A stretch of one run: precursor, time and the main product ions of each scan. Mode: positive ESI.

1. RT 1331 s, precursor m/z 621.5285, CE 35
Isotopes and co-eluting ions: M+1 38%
mass & INTENSITY \\
267.1722 & 100 \\
295.1012 & 91 \\
468.7494 & 66 \\
602.7587 & 100 \\

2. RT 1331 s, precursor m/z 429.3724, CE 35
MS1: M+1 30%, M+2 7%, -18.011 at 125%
mass & INTENSITY \\
149.0279 & 3 \\
171.0382 & 5 \\
175.1462 & 4 \\
210.9563 & 5 \\
217.1044 & 7 \\
221.2253 & 3 \\
229.1494 & 3 \\
231.1191 & 5 \\
235.0860 & 12 \\
236.1275 & 3 \\
239.1698 & 2 \\
253.3205 & 3 \\
271.1388 & 2 \\
273.1764 & 3 \\
275.2070 & 9 \\
289.3361 & 3 \\
303.2188 & 4 \\
313.3133 & 2 \\
362.9700 & 2 \\
367.1649 & 4 \\
384.0521 & 3 \\
388.8455 & 4 \\
393.4046 & 26 \\
401.8285 & 5 \\
411.3975 & 100 \\
414.0872 & 3 \\
415.3253 & 2 \\

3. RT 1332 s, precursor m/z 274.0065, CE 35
mass & INTENSITY \\
157.1071 & 7 \\
184.2087 & 11 \\
228.2217 & 8 \\
230.0047 & 20 \\
231.1794 & 10 \\
232.8993 & 58 \\
239.2936 & 5 \\
245.0499 & 10 \\
250.8798 & 9 \\
255.2067 & 100 \\
256.2156 & 65 \\

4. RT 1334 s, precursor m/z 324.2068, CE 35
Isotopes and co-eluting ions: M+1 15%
mass & INTENSITY \\
212.1420 & 3 \\
268.1387 & 100 \\

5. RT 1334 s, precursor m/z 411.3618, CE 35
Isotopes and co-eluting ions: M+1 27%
mass & INTENSITY \\
145.0487 & 4 \\
149.1657 & 3 \\
173.0893 & 5 \\
187.2185 & 2 \\
213.2288 & 4 \\
273.3426 & 4 \\
297.1932 & 4 \\
300.9293 & 2 \\
369.4133 & 3 \\
370.3388 & 3 \\
372.8097 & 2 \\
385.3062 & 15 \\
395.4829 & 100 \\
397.8903 & 2 \\

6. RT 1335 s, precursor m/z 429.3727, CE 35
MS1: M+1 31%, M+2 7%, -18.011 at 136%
mass & INTENSITY \\
137.1158 & 3 \\
144.9725 & 5 \\
147.0031 & 3 \\
158.9494 & 5 \\
162.8999 & 2 \\
173.1414 & 3 \\
199.0145 & 6 \\
215.2072 & 3 \\
217.1657 & 3 \\
229.0260 & 5 \\
247.0414 & 6 \\
253.0533 & 4 \\
269.2376 & 2 \\
285.2927 & 4 \\
309.3011 & 3 \\
313.3443 & 4 \\
341.0654 & 6 \\
367.0761 & 5 \\
369.4114 & 3 \\
383.3446 & 5 \\
393.4077 & 24 \\
403.1888 & 3 \\
411.2556 & 100 \\
411.9348 & 10 \\

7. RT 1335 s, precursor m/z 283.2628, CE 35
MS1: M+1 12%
mass & INTENSITY \\
89.0015 & 15 \\
95.1188 & 8 \\
96.9719 & 2 \\
109.0538 & 3 \\
133.0005 & 39 \\
135.0399 & 4 \\
137.0711 & 4 \\
138.8589 & 4 \\
151.1559 & 2 \\
163.1808 & 9 \\
177.1495 & 17 \\
181.1796 & 6 \\
191.2248 & 3 \\
195.1376 & 5 \\
213.2280 & 9 \\
227.1581 & 4 \\
237.1313 & 9 \\
239.2210 & 9 \\
241.0545 & 9 \\
241.8834 & 8 \\
247.2175 & 33 \\
259.9569 & 2 \\
265.2098 & 100 \\
267.0112 & 64 \\
268.1320 & 11 \\

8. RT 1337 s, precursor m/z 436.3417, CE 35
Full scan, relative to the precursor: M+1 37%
mass & INTENSITY \\
148.9206 & 7 \\
252.2572 & 2 \\
390.4700 & 6 \\
391.1204 & 100 \\
393.2643 & 3 \\
405.3706 & 3 \\

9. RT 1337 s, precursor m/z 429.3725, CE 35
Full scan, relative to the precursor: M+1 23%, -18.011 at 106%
mass & INTENSITY \\
144.8860 & 16 \\
146.9252 & 23 \\
175.0570 & 31 \\
181.0660 & 23 \\
209.0287 & 23 \\
215.2613 & 33 \\
217.2633 & 25 \\
221.0724 & 100 \\
235.1245 & 49 \\
243.2950 & 13 \\
247.1896 & 16 \\
249.2554 & 14 \\
257.0584 & 26 \\
263.0538 & 23 \\
270.0379 & 19 \\
283.2199 & 17 \\
287.3176 & 29 \\
295.3092 & 19 \\
298.8110 & 16 \\
309.2538 & 33 \\
313.2680 & 23 \\
315.3023 & 17 \\
322.3536 & 14 \\
327.2849 & 82 \\
329.2167 & 24 \\
341.3107 & 43 \\
351.4103 & 17 \\
355.3267 & 41 \\
371.2466 & 53 \\
380.9801 & 19 \\
385.2369 & 46 \\
387.8017 & 26 \\
410.2853 & 13 \\
419.7033 & 16 \\
420.3739 & 17 \\

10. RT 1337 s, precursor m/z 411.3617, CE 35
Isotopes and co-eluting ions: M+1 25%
mass & INTENSITY \\
146.9883 & 5 \\
186.8481 & 2 \\
201.1011 & 11 \\
205.0163 & 4 \\
211.1837 & 3 \\
219.2323 & 2 \\
231.0742 & 3 \\
233.1715 & 3 \\
241.2274 & 5 \\
271.1785 & 2 \\
273.3195 & 3 \\
275.2672 & 3 \\
289.3442 & 3 \\
297.3290 & 7 \\
301.3047 & 4 \\
324.3397 & 2 \\
339.7276 & 3 \\
353.3497 & 3 \\
358.9675 & 3 \\
365.0436 & 3 \\
371.8432 & 6 \\
372.9458 & 2 \\
377.8187 & 5 \\
383.3426 & 2 \\
393.4342 & 5 \\
395.4181 & 100 \\
396.8730 & 3 \\
397.7250 & 4 \\

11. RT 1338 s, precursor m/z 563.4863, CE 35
mass & INTENSITY \\
233.1592 & 48 \\
254.8253 & 31 \\
313.1382 & 100 \\
340.1514 & 21 \\
371.1401 & 23 \\
516.9816 & 19 \\
527.4962 & 15 \\
545.2057 & 17 \\
547.8956 & 26 \\

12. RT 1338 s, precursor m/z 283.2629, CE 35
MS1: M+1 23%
mass & INTENSITY \\
80.9673 & 4 \\
88.9863 & 18 \\
106.9476 & 4 \\
109.0269 & 11 \\
120.9632 & 9 \\
123.0273 & 4 \\
124.9532 & 3 \\
133.0430 & 27 \\
135.0309 & 12 \\
138.9381 & 2 \\
142.9600 & 2 \\
145.0065 & 3 \\
148.8662 & 5 \\
171.0480 & 3 \\
177.0870 & 37 \\
185.1109 & 2 \\
199.0178 & 2 \\
213.1802 & 4 \\
235.1039 & 3 \\
239.1314 & 2 \\
241.0490 & 5 \\
241.9684 & 5 \\
247.2059 & 35 \\
250.7922 & 3 \\
255.0762 & 7 \\
265.2201 & 100 \\
267.0367 & 68 \\

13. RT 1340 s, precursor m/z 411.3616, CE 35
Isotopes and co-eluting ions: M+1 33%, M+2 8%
mass & INTENSITY \\
145.0403 & 6 \\
159.1582 & 10 \\
173.0117 & 5 \\
183.0947 & 18 \\
199.0408 & 5 \\
201.2023 & 4 \\
225.2560 & 6 \\
226.9367 & 3 \\
228.9982 & 3 \\
235.2234 & 3 \\
239.0803 & 11 \\
273.2678 & 3 \\
275.2944 & 4 \\
284.0890 & 4 \\
299.2095 & 5 \\
322.7588 & 4 \\
325.3206 & 4 \\
364.6765 & 8 \\
369.8989 & 5 \\
375.3715 & 3 \\
383.2934 & 4 \\
393.3659 & 100 \\

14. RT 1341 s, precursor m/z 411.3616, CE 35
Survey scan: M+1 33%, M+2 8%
mass & INTENSITY \\
147.1267 & 26 \\
159.1684 & 71 \\
164.9120 & 29 \\
185.1628 & 51 \\
187.0270 & 68 \\
199.2096 & 86 \\
263.0785 & 36 \\
277.1484 & 74 \\
279.1430 & 97 \\
287.3090 & 29 \\
311.2521 & 100 \\
315.3916 & 53 \\
339.8918 & 56 \\
343.3232 & 73 \\
353.1128 & 59 \\
358.0855 & 59 \\
367.1573 & 35 \\
367.9710 & 24 \\
371.8779 & 65 \\
377.4082 & 29 \\
385.3954 & 80 \\
389.4355 & 32 \\
393.2395 & 38 \\

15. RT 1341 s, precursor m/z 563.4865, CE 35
mass & INTENSITY \\
275.1951 & 28 \\
312.9211 & 100 \\
423.3970 & 31 \\
545.6103 & 42 \\

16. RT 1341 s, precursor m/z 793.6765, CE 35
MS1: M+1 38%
mass & INTENSITY \\
775.5627 & 100 \\

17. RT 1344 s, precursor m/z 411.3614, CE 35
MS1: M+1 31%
mass & INTENSITY \\
123.0541 & 6 \\
142.0675 & 6 \\
144.9925 & 7 \\
147.1058 & 6 \\
148.9184 & 5 \\
156.9450 & 33 \\
167.0007 & 9 \\
177.0335 & 7 \\
189.1051 & 12 \\
212.8433 & 9 \\
214.9594 & 11 \\
221.2706 & 11 \\
225.1620 & 7 \\
251.1361 & 6 \\
257.2199 & 6 \\
285.2350 & 18 \\
296.8139 & 6 \\
314.3269 & 12 \\
332.0003 & 7 \\
375.4050 & 7 \\
381.0201 & 5 \\
383.3405 & 6 \\
388.6576 & 6 \\
390.3730 & 9 \\
393.4734 & 100 \\
395.9288 & 14 \\

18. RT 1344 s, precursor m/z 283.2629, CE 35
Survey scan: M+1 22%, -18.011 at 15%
mass & INTENSITY \\
82.8874 & 3 \\
88.9750 & 20 \\
95.0088 & 15 \\
110.8713 & 2 \\
113.1221 & 3 \\
133.0302 & 26 \\
135.0348 & 3 \\
149.0314 & 8 \\
177.0647 & 32 \\
181.1182 & 2 \\
195.1000 & 6 \\
213.0206 & 6 \\
225.2320 & 3 \\
226.8423 & 4 \\
237.0417 & 5 \\
241.1335 & 3 \\
247.3121 & 36 \\
258.9821 & 2 \\
265.2412 & 100 \\
266.3231 & 16 \\
267.0979 & 56 \\
268.1202 & 3 \\

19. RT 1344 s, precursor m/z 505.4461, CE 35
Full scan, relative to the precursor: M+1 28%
mass & INTENSITY \\
175.1389 & 17 \\
255.0698 & 100 \\
307.0664 & 31 \\
369.8798 & 27 \\
445.2446 & 16 \\
446.0471 & 25 \\
460.5284 & 23 \\
487.2076 & 25 \\

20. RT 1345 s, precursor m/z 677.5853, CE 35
mass & INTENSITY \\
369.1698 & 75 \\
427.2983 & 100 \\

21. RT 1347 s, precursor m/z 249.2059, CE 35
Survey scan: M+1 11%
mass & INTENSITY \\
101.0193 & 3 \\
114.9092 & 29 \\
116.9564 & 9 \\
144.0404 & 2 \\
173.0530 & 100 \\
174.9315 & 8 \\
188.8591 & 2 \\
193.0973 & 2 \\
203.1244 & 2 \\
205.0750 & 4 \\
208.0808 & 2 \\
223.2137 & 2 \\
231.0137 & 20 \\
233.0064 & 2 \\
240.1787 & 5 \\

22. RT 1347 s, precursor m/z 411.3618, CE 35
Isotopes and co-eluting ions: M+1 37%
mass & INTENSITY \\
147.1474 & 3 \\
157.0688 & 15 \\
175.1335 & 13 \\
189.1022 & 11 \\
199.1230 & 4 \\
213.1133 & 6 \\
253.1354 & 3 \\
275.1433 & 4 \\
310.6973 & 4 \\
369.2742 & 6 \\
369.9472 & 9 \\
371.1853 & 4 \\
374.8761 & 5 \\
383.4670 & 4 \\
393.4850 & 100 \\
395.9952 & 19 \\
402.0250 & 8 \\

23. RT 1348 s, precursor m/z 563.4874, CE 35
mass & INTENSITY \\
173.1234 & 23 \\
197.1373 & 18 \\
251.2215 & 46 \\
297.2021 & 60 \\
313.2844 & 100 \\
371.0513 & 36 \\
391.4561 & 21 \\
542.8983 & 21 \\
545.0389 & 56 \\

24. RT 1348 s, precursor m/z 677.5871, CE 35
mass & INTENSITY \\
369.3049 & 100 \\
385.2414 & 24 \\
592.7873 & 36 \\

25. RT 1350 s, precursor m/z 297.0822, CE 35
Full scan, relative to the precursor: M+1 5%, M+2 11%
mass & INTENSITY \\
279.2509 & 5 \\
281.1546 & 100 \\

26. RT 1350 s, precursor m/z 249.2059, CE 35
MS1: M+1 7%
mass & INTENSITY \\
100.9256 & 6 \\
114.9116 & 32 \\
116.9709 & 11 \\
147.1406 & 2 \\
171.0768 & 4 \\
173.0192 & 100 \\
175.1202 & 3 \\
193.1806 & 15 \\
205.1182 & 7 \\
206.8893 & 6 \\
216.9710 & 4 \\
231.0524 & 19 \\
238.8441 & 2 \\

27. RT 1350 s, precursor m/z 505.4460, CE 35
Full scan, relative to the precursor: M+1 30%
mass & INTENSITY \\
254.8801 & 27 \\
262.7489 & 17 \\
311.1970 & 37 \\
313.1248 & 50 \\
447.2116 & 22 \\
457.1520 & 73 \\
461.1004 & 38 \\
464.3315 & 51 \\
487.1446 & 100 \\
490.9845 & 92 \\

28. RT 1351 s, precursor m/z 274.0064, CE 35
mass & INTENSITY \\
135.0320 & 10 \\
161.1635 & 12 \\
163.0394 & 14 \\
186.2316 & 10 \\
201.9841 & 6 \\
217.2176 & 8 \\
221.1342 & 12 \\
229.9349 & 19 \\
232.9851 & 41 \\
242.2116 & 11 \\
255.1854 & 62 \\
256.0028 & 100 \\
257.2545 & 12 \\

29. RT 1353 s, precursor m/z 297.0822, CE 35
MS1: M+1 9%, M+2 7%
mass & INTENSITY \\
255.9315 & 3 \\
279.1468 & 9 \\
281.1733 & 100 \\

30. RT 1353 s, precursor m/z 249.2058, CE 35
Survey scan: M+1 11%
mass & INTENSITY \\
114.9234 & 24 \\
116.8396 & 16 \\
122.9441 & 3 \\
132.8873 & 3 \\
163.0657 & 3 \\
173.0356 & 100 \\
175.0555 & 6 \\
193.1554 & 3 \\
204.9551 & 10 \\
205.8146 & 2 \\
208.2647 & 2 \\
220.9908 & 5 \\
231.0865 & 11 \\
239.9973 & 3 \\

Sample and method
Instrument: LTQ-FT (Thermo Fisher Scientific)
Sample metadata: blank or medium control
Study: LC-MS analysis of parsley
Repository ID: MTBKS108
